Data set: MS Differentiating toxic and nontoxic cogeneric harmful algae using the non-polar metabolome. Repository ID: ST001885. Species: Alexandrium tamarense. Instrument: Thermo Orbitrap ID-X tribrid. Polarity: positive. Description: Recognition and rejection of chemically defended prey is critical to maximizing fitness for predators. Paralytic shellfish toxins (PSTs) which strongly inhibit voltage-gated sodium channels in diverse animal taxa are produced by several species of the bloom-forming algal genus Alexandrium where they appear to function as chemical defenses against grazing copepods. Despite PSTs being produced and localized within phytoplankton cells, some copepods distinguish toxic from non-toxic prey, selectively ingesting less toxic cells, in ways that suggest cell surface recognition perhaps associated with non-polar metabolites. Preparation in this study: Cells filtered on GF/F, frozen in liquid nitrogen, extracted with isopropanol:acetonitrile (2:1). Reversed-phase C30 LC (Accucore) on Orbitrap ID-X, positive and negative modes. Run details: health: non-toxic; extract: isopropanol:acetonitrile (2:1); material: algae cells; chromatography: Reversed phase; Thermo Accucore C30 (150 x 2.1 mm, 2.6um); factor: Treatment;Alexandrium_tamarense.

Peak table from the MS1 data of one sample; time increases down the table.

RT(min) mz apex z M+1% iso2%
4.17 778.547 1.2e6 1 42 -
4.17 838.571 7.6e5 1 43 -
4.17 602.514 6.5e5 1 42 -
4.17 891.563 3.5e5 1 60 -
4.18 800.528 1.8e6 1 52 14
4.18 764.523 4.6e5 1 50 -
4.19 790.538 2.2e6 1 50 14
4.19 1000.723 6.8e5 1 65 24
4.19 958.677 6.0e5 1 59 25
4.20 425.447 3.0e6 1 32 4
4.20 512.551 1.5e6 1 29 6
4.20 930.645 6.5e5 1 54 21
4.20 1014.739 4.4e5 1 69 18
4.21 826.619 1.8e6 1 60 16
4.21 628.494 1.2e6 1 38 -
4.21 788.565 8.8e5 1 62 13
4.21 526.567 8.4e5 1 37 -
4.21 602.478 5.7e5 1 45 -
4.21 633.449 5.1e5 1 38 -
4.22 764.544 1.6e6 1 49 -
4.25 1297.955 5.1e5 1 85 42
4.26 786.624 1.6e6 1 57 15
4.26 802.619 1.0e6 1 52 13
4.26 646.491 4.4e5 1 22 -
4.27 663.499 3.2e6 1 42 11
4.27 518.478 9.6e5 1 31 -
4.27 708.540 9.4e5 - - -
4.27 609.449 9.0e5 1 42 -
4.27 919.558 7.3e5 - - -
4.27 753.468 5.9e5 - - -
4.27 1271.940 5.1e5 1 85 -
4.27 714.588 3.8e5 1 59 -
4.27 451.462 3.6e5 - - -
4.28 335.258 1.8e6 1 30 -
4.28 591.498 4.4e5 1 42 -
4.29 1347.971 3.3e6 1 100 43
4.29 701.454 1.7e6 1 51 9
4.29 798.609 1.4e6 1 44 -
4.29 645.488 1.0e6 1 62 9
4.29 764.619 5.9e5 1 53 22
4.30 707.536 2.1e6 - - -
4.30 810.573 1.2e6 1 47 16
4.30 1438.024 7.5e5 1 62 32
4.30 750.603 6.8e5 1 45 -
4.30 920.561 6.5e5 - - -
4.30 651.567 4.9e5 - - -
4.30 632.525 4.6e5 - - -
4.30 724.532 3.8e5 1 44 -
4.30 722.572 3.7e5 1 54 -
4.30 754.471 3.6e5 - - -
4.30 970.682 1.1e6 1 58 17
4.30 690.507 1.0e6 1 36 8
4.30 794.651 8.5e5 1 54 13
4.30 827.599 8.2e5 1 39 -
4.31 768.635 1.1e6 1 46 -
4.33 672.523 3.2e6 1 42 10
4.33 716.523 1.9e6 1 43 9
4.33 668.619 1.0e6 1 51 -
4.33 416.373 6.0e5 1 30 -
4.33 694.505 5.4e5 - - -
4.34 479.392 4.1e5 - - -
4.35 1397.987 5.0e5 1 127 -
4.37 828.635 2.7e6 1 60 19
4.37 1402.056 3.7e5 1 106 38
4.37 778.619 3.5e5 - - -
4.37 458.420 3.3e5 - - -
4.38 718.541 1.1e6 1 55 14
4.38 837.553 4.9e5 1 55 -
4.39 1448.003 3.0e6 1 105 60
4.39 800.619 1.2e6 1 38 -
4.39 677.583 1.1e6 1 33 -
4.39 695.504 1.0e6 1 62 16
4.39 935.553 1.0e6 1 70 21
4.39 814.635 8.3e5 1 65 20
4.39 492.405 7.9e5 - - -
4.39 772.571 5.2e5 - - -
4.39 786.603 5.0e5 1 77 -
4.39 439.462 3.5e5 - - -
4.40 894.682 3.3e6 1 65 20
4.40 715.566 2.4e6 1 43 14
4.40 751.470 1.9e6 1 46 16
4.40 698.539 1.4e6 1 47 -
4.40 803.483 6.8e5 1 62 -
4.40 173.449 6.2e5 - - -
4.40 828.577 3.9e5 - - -
4.40 773.591 3.4e5 - - -
4.41 1443.048 7.4e5 1 136 59
4.41 774.548 4.1e5 - - -
4.41 1303.021 4.1e5 1 103 -
4.42 1297.955 1.8e6 1 109 46
4.42 545.456 2.0e6 1 52 7
4.42 592.650 1.3e6 1 58 -
4.42 371.316 1.3e6 1 22 -
4.42 965.600 1.3e6 1 68 28
4.42 932.661 1.2e6 1 57 20
4.42 1325.003 9.5e5 1 95 47
4.42 1002.739 5.4e5 1 74 -
4.42 844.666 4.1e5 1 38 -
4.43 563.467 2.7e6 1 35 -
4.43 761.677 2.3e6 1 42 14
4.43 608.525 2.2e6 1 37 13
4.43 677.619 7.1e5 1 41 -
4.43 635.572 7.0e5 - - -
4.43 335.258 6.5e5 - - -
4.43 745.558 4.9e5 1 36 -
4.43 1016.755 4.7e5 - - -
4.43 691.635 4.3e5 - - -
4.43 960.692 4.2e5 1 81 -
4.44 601.423 5.4e5 - - -
4.44 605.525 3.8e5 - - -
4.45 540.535 5.1e5 1 50 -
4.45 848.624 4.2e5 1 65 -
4.46 1147.908 2.8e6 1 74 33
4.46 733.645 8.8e5 1 64 -
4.46 656.540 8.7e5 1 46 -
4.46 920.697 7.5e5 1 55 19
4.46 1180.021 6.7e5 1 82 38
4.46 774.573 6.6e5 1 62 -
4.46 670.556 5.9e5 - - -
4.46 577.519 5.5e5 1 47 -
4.47 494.566 7.3e5 1 33 -
4.48 771.573 2.2e6 1 47 28
4.48 1174.956 1.1e6 1 68 34
4.48 706.541 8.2e5 - - -
4.48 691.562 6.7e5 - - -
4.48 1098.714 6.0e5 1 61 -
4.48 749.533 5.3e5 1 60 -
4.48 862.653 3.9e5 - - -
4.48 607.504 3.8e5 1 43 -
4.49 656.525 2.9e6 1 35 16
4.49 611.465 8.0e5 1 46 -
4.49 1567.116 8.0e5 1 96 52
4.49 819.513 7.2e5 1 41 -
4.49 1365.055 6.6e5 1 106 66
4.49 661.480 6.0e5 1 41 -
4.49 338.342 4.0e5 - - -
4.49 634.552 3.6e5 - - -
4.49 1202.003 3.4e5 1 67 -
4.50 606.509 2.0e6 1 44 -
4.50 846.609 1.1e6 1 49 -
4.50 814.619 7.2e5 1 65 -
4.50 678.509 5.7e5 1 29 -
4.50 851.564 5.0e5 1 62 -
4.50 554.493 3.7e5 - - -
4.50 1171.909 3.4e5 1 74 -
4.51 668.525 1.1e6 1 65 -
4.51 1197.924 9.1e5 1 87 32
4.51 1224.972 8.7e5 1 96 -
4.51 657.520 8.3e5 1 55 -
4.51 872.603 8.0e5 1 59 -
4.51 907.558 4.2e5 1 79 -
4.51 694.540 4.2e5 - - -
4.51 618.509 3.9e5 1 61 -
4.51 786.588 3.3e5 - - -
4.52 369.352 1.3e6 1 27 -
4.52 569.456 7.8e5 1 42 -
4.52 313.274 5.3e5 - - -
4.52 477.478 4.3e5 - - -
4.52 1195.908 3.6e5 1 85 -
4.53 1221.924 2.2e6 1 99 41
4.53 587.467 7.3e5 - - -
4.53 595.472 3.4e6 1 52 9
4.53 173.448 6.5e5 - - -
4.54 850.617 3.1e6 1 48 21
4.54 682.540 3.0e6 1 41 15
4.54 720.562 2.9e6 1 48 12
4.54 651.439 2.0e6 1 51 -
4.54 1463.092 5.8e5 1 89 -
4.55 750.586 1.1e6 1 33 -
4.55 173.449 7.0e5 - - -
4.55 1242.984 7.0e5 1 111 52
4.55 311.237 6.7e5 - - -
4.55 660.577 5.6e5 1 57 -
4.55 725.518 4.7e5 - - -
4.55 714.603 3.8e5 1 48 -
4.56 848.588 1.4e6 1 64 -
4.56 703.452 7.0e5 1 54 -
4.56 674.516 4.2e5 1 56 -
4.56 790.559 3.4e5 - - -
4.57 1073.308 3.9e5 - - -
4.58 921.574 8.5e5 1 48 -
4.58 700.587 4.6e5 1 41 -
4.59 756.598 4.6e5 1 59 -
4.60 610.184 9.0e5 1 37 23
4.61 717.651 1.3e6 1 47 -
4.61 774.609 1.2e6 1 53 13
4.62 492.405 5.9e5 - - -
4.62 1273.956 5.0e5 1 104 54
4.62 431.384 3.7e5 - - -
4.62 639.498 3.3e5 1 35 -
4.63 754.619 1.8e6 1 48 12
4.63 780.635 1.8e6 1 50 13
4.63 644.525 5.7e5 1 49 -
4.64 661.480 2.2e6 1 47 11
4.64 684.556 1.7e6 1 50 12
4.64 1134.640 7.0e5 1 65 29
4.65 784.588 1.1e6 1 58 -
4.65 797.589 1.0e6 1 51 14
4.65 761.512 6.4e5 1 73 21
4.65 806.614 5.9e5 1 60 14
